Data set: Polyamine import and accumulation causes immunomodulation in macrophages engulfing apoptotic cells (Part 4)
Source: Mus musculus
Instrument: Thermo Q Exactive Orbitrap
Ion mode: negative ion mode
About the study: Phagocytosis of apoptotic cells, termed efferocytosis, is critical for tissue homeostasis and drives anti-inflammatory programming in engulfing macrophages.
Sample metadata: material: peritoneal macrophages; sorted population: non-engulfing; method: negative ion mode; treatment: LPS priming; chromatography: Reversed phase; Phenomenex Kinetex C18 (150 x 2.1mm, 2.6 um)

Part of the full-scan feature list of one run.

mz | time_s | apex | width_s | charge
159.893 | 229 | 2.4e5 | 6 | -
96.975 | 229 | 2.4e5 | 4 | -
156.894 | 229 | 2.3e5 | 5 | -
161.893 | 229 | 1.5e5 | 6 | -
164.894 | 229 | 1.4e5 | 6 | -
158.892 | 229 | 1.4e5 | 6 | -
88.986 | 229 | 1.3e5 | 6 | -
240.870 | 229 | 6.0e4 | 5 | -
171.138 | 229 | 5.0e4 | 4 | -
238.870 | 229 | 4.1e4 | 3 | -
234.872 | 229 | 3.7e4 | 4 | -
132.980 | 229 | 3.3e4 | 5 | -
106.043 | 229 | 3.0e4 | 2 | -
299.044 | 229 | 2.1e4 | 6 | -
505.987 | 229 | 1.8e4 | 13 | -
93.000 | 229 | 1.8e4 | 19 | -
178.972 | 229 | 8.3e4 | 9 | -
138.909 | 229 | 2.1e4 | 17 | -
174.991 | 229 | 5.9e4 | 6 | -
196.894 | 229 | 4.7e4 | 17 | -
255.232 | 230 | 5.6e4 | 18 | -
194.945 | 230 | 2.6e4 | 12 | -
199.169 | 230 | 2.1e4 | 3 | -
201.088 | 230 | 2.0e4 | 8 | -
196.388 | 230 | 1.7e4 | 6 | -
236.372 | 230 | 1.4e4 | 5 | -
124.998 | 230 | 1.3e4 | 3 | -
96.965 | 230 | 1.3e4 | 5 | -
239.077 | 230 | 2.3e5 | 13 | -
188.093 | 230 | 3.1e4 | 5 | -
241.074 | 230 | 1.9e4 | 8 | -
118.968 | 230 | 1.3e4 | 3 | -
156.029 | 230 | 1.3e4 | 3 | -
125.071 | 230 | 1.2e4 | 3 | -
299.098 | 231 | 1.3e5 | 14 | -
154.927 | 231 | 3.4e4 | 11 | -
131.043 | 231 | 2.8e4 | 22 | -
214.073 | 231 | 2.4e4 | 21 | -
196.062 | 231 | 1.6e4 | 15 | -
118.950 | 232 | 3.0e4 | 11 | -
92.926 | 232 | 1.5e4 | 2 | -
195.889 | 232 | 1.4e4 | 2 | -
200.892 | 232 | 9.2e4 | 11 | -
181.008 | 232 | 4.4e4 | 9 | -
158.924 | 232 | 3.6e4 | 9 | -
298.864 | 232 | 1.9e4 | 6 | -
275.054 | 232 | 1.8e4 | 9 | -
201.892 | 232 | 1.7e4 | 6 | -
133.013 | 232 | 1.4e4 | 3 | -
256.902 | 232 | 5.6e4 | 13 | -
74.960 | 232 | 3.7e4 | 11 | -
218.898 | 232 | 2.4e4 | 7 | -
142.995 | 232 | 2.1e4 | 7 | -
258.881 | 232 | 2.0e4 | 6 | -
158.035 | 232 | 1.8e4 | 22 | -
240.076 | 232 | 1.8e4 | 8 | -
100.984 | 233 | 1.6e5 | 9 | -
130.991 | 233 | 3.9e4 | 14 | -
152.885 | 233 | 2.0e4 | 5 | -
198.917 | 233 | 1.9e4 | 5 | -
219.088 | 233 | 1.8e4 | 8 | -
336.868 | 233 | 1.7e4 | 7 | -
118.898 | 233 | 3.9e4 | 10 | -
132.945 | 233 | 2.2e4 | 20 | -
199.073 | 233 | 1.9e4 | 8 | -
80.010 | 233 | 1.7e4 | 7 | -
276.355 | 233 | 1.4e4 | 5 | -
136.961 | 233 | 1.3e4 | 3 | -
150.888 | 233 | 6.0e4 | 8 | -
151.069 | 233 | 2.0e4 | 20 | -
132.922 | 234 | 1.2e5 | 19 | -
211.073 | 234 | 1.5e4 | 4 | -
158.054 | 234 | 1.4e4 | 7 | -
131.035 | 234 | 1.9e5 | 20 | -
108.038 | 234 | 3.0e4 | 15 | -
273.883 | 234 | 1.7e4 | 8 | -
221.121 | 235 | 1.7e5 | 23 | -
119.060 | 235 | 1.0e5 | 26 | -
110.071 | 235 | 9.2e4 | 28 | -
172.062 | 235 | 7.0e4 | 16 | -
93.019 | 235 | 6.7e4 | 4 | -
98.965 | 235 | 4.5e4 | 15 | -
123.030 | 235 | 4.2e4 | 6 | -
111.030 | 235 | 4.1e4 | 4 | -
127.025 | 235 | 3.3e4 | 3 | -
109.014 | 235 | 3.1e4 | 5 | -
165.041 | 235 | 3.0e4 | 21 | -
212.093 | 235 | 2.7e4 | 17 | -
191.093 | 235 | 2.7e4 | 12 | -
139.061 | 235 | 2.7e4 | 19 | -
146.046 | 235 | 2.7e4 | 15 | -
210.078 | 235 | 2.6e4 | 14 | -
153.040 | 235 | 2.3e4 | 16 | -
176.082 | 235 | 2.2e4 | 18 | -
149.082 | 235 | 2.2e4 | 15 | -
154.024 | 235 | 1.9e4 | 30 | -
91.026 | 235 | 1.9e4 | 5 | -
229.083 | 235 | 1.7e4 | 5 | -
243.099 | 235 | 1.7e4 | 8 | -
155.035 | 235 | 1.6e4 | 15 | -
133.922 | 235 | 1.5e4 | 7 | -
92.021 | 235 | 1.5e4 | 7 | -
169.061 | 235 | 4.4e4 | 28 | -
171.076 | 235 | 4.0e4 | 25 | -
204.088 | 235 | 2.4e4 | 20 | -
119.047 | 235 | 1.9e4 | 22 | -
164.056 | 235 | 1.9e4 | 4 | -
203.093 | 235 | 1.9e4 | 19 | -
109.035 | 235 | 1.5e4 | 6 | -
171.047 | 235 | 1.4e4 | 7 | -
165.066 | 235 | 1.2e4 | 4 | -
227.040 | 235 | 1.1e4 | 4 | -
138.889 | 235 | 4.3e4 | 14 | -
161.099 | 235 | 3.9e4 | 17 | -
201.077 | 235 | 3.0e4 | 15 | -
208.934 | 235 | 2.7e4 | 18 | -
117.986 | 235 | 2.1e4 | 24 | -
92.013 | 235 | 1.8e4 | 22 | -
143.914 | 235 | 1.4e4 | 6 | -
185.046 | 235 | 1.1e4 | 4 | -
137.890 | 236 | 1.7e5 | 15 | -
172.050 | 236 | 1.5e4 | 23 | -
66.008 | 236 | 9.4e4 | 17 | -
94.003 | 236 | 9.3e4 | 5 | -
112.014 | 236 | 8.6e4 | 5 | -
84.019 | 236 | 6.5e4 | 22 | -
146.023 | 236 | 4.0e4 | 29 | -
135.944 | 236 | 2.1e4 | 10 | -
109.998 | 236 | 2.1e4 | 6 | -
153.029 | 236 | 2.1e4 | 9 | -
155.020 | 236 | 1.9e4 | 3 | -
114.029 | 236 | 1.7e4 | 3 | -
218.067 | 236 | 1.6e4 | 3 | -
158.955 | 236 | 1.4e4 | 5 | -
194.056 | 236 | 1.4e4 | 2 | -
93.021 | 236 | 2.3e4 | 12 | -
176.057 | 236 | 2.1e4 | 21 | -
125.045 | 236 | 2.0e4 | 3 | -
160.070 | 236 | 1.6e4 | 9 | -
134.023 | 236 | 1.5e4 | 3 | -
163.025 | 236 | 1.2e4 | 3 | -
192.077 | 237 | 4.6e4 | 26 | -
106.043 | 237 | 3.8e4 | 13 | -
200.057 | 237 | 1.8e4 | 19 | -
194.908 | 237 | 1.8e4 | 3 | -
100.990 | 237 | 1.6e4 | 21 | -
104.010 | 237 | 1.5e4 | 3 | -
94.982 | 237 | 1.5e4 | 10 | -
122.054 | 237 | 1.4e4 | 8 | -
195.051 | 237 | 1.1e4 | 3 | -
285.083 | 237 | 4.5e4 | 16 | -
124.003 | 237 | 2.9e4 | 30 | -
137.009 | 237 | 2.8e4 | 3 | -
216.088 | 237 | 2.5e4 | 20 | -
389.309 | 237 | 2.2e4 | 8 | -
203.056 | 237 | 2.0e4 | 23 | -
190.061 | 237 | 1.9e4 | 23 | -
115.029 | 238 | 7.4e4 | 67 | -
196.909 | 238 | 1.4e4 | 6 | -
125.071 | 238 | 1.7e4 | 13 | -
241.074 | 238 | 1.4e4 | 3 | -
195.905 | 239 | 1.8e5 | 21 | -
192.910 | 239 | 6.1e4 | 20 | -
96.044 | 239 | 2.9e4 | 25 | -
108.027 | 239 | 2.2e4 | 28 | -
96.027 | 239 | 2.1e4 | 29 | -
102.955 | 239 | 1.5e4 | 6 | -
132.899 | 239 | 2.4e5 | 16 | -
174.946 | 239 | 1.1e5 | 28 | -
272.883 | 239 | 7.0e4 | 14 | -
66.010 | 239 | 1.9e4 | 16 | -
115.989 | 239 | 5.3e4 | 31 | -
125.899 | 239 | 4.1e4 | 4 | -
222.124 | 239 | 1.7e4 | 2 | -
219.088 | 239 | 1.6e4 | 13 | -
235.100 | 239 | 1.6e4 | 14 | -
130.956 | 239 | 1.5e4 | 19 | -
157.068 | 239 | 1.3e4 | 9 | -
242.872 | 239 | 1.1e4 | 3 | -
140.001 | 240 | 3.1e4 | 21 | -
137.071 | 240 | 2.9e4 | 26 | -
214.858 | 240 | 1.9e4 | 13 | -
232.083 | 240 | 1.2e4 | 7 | -
178.061 | 240 | 8.9e4 | 28 | -
118.003 | 240 | 1.8e4 | 21 | -
131.060 | 240 | 1.5e4 | 11 | -
149.071 | 240 | 1.4e4 | 5 | -
151.050 | 241 | 8.9e4 | 26 | -
125.054 | 241 | 4.9e4 | 27 | -
116.924 | 241 | 4.5e4 | 9 | -
137.054 | 241 | 2.7e4 | 27 | -
129.044 | 241 | 2.1e4 | 22 | -
167.045 | 241 | 2.1e4 | 28 | -
147.055 | 241 | 2.8e4 | 22 | -
109.043 | 241 | 1.6e4 | 2 | -
163.050 | 241 | 1.4e4 | 5 | -
219.175 | 241 | 1.3e4 | 17 | -
115.021 | 241 | 1.2e4 | 5 | -
103.029 | 241 | 1.1e4 | 3 | -
207.105 | 241 | 2.1e4 | 20 | -
